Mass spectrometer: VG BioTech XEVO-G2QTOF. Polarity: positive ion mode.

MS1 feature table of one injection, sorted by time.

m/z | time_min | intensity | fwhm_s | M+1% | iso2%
502.376 | 10.93 | 4.6e2 | 4 | - | -
199.168 | 10.93 | 6.0e2 | 1 | - | -
377.332 | 10.93 | 3.1e2 | 1 | - | -
249.207 | 10.93 | 4.4e2 | 1 | - | -
655.277 | 10.93 | 4.3e2 | 3 | - | -
196.068 | 10.93 | 3.2e2 | 1 | - | -
207.160 | 10.93 | 3.1e2 | 1 | - | -
421.350 | 10.93 | 3.0e2 | 1 | - | -
219.175 | 10.94 | 3.7e2 | 1 | - | -
656.294 | 10.94 | 3.5e2 | 0 | - | -
570.462 | 10.94 | 4.4e2 | 1 | - | -
184.985 | 10.94 | 4.1e2 | 1 | - | -
639.292 | 10.94 | 3.5e2 | 1 | - | -
606.244 | 10.94 | 5.5e2 | 2 | - | -
513.361 | 10.94 | 3.5e2 | 2 | - | -
223.171 | 10.94 | 3.0e2 | 1 | - | -
513.353 | 10.94 | 3.0e2 | 1 | - | -
293.250 | 10.94 | 3.0e2 | 2 | - | -
228.196 | 10.94 | 2.9e2 | 1 | - | -
732.551 | 10.94 | 3.0e2 | 1 | - | -
195.121 | 10.94 | 2.7e2 | 2 | - | -
377.325 | 10.95 | 5.4e2 | 1 | - | -
483.417 | 10.95 | 2.9e2 | 1 | - | -
531.377 | 10.95 | 3.0e2 | 1 | - | -
421.355 | 10.95 | 3.2e2 | 2 | - | -
689.530 | 10.95 | 2.7e2 | 1 | - | -
336.326 | 10.95 | 5.5e2 | 0 | - | -
627.656 | 10.96 | 5.2e2 | 2 | - | -
703.537 | 10.96 | 3.0e2 | 2 | - | -
688.520 | 10.96 | 3.7e2 | 1 | - | -
249.207 | 10.96 | 4.5e2 | 1 | - | -
688.530 | 10.96 | 3.7e2 | 1 | - | -
355.284 | 10.96 | 2.9e2 | 1 | - | -
251.187 | 10.96 | 5.4e2 | 1 | - | -
746.571 | 10.96 | 4.7e2 | 2 | 63 | -
333.303 | 10.96 | 4.6e2 | 2 | - | -
284.913 | 10.96 | 2.8e2 | 3 | - | -
179.064 | 10.96 | 2.7e2 | 0 | - | -
639.275 | 10.96 | 3.2e2 | 2 | - | -
336.329 | 10.96 | 5.9e2 | 1 | - | -
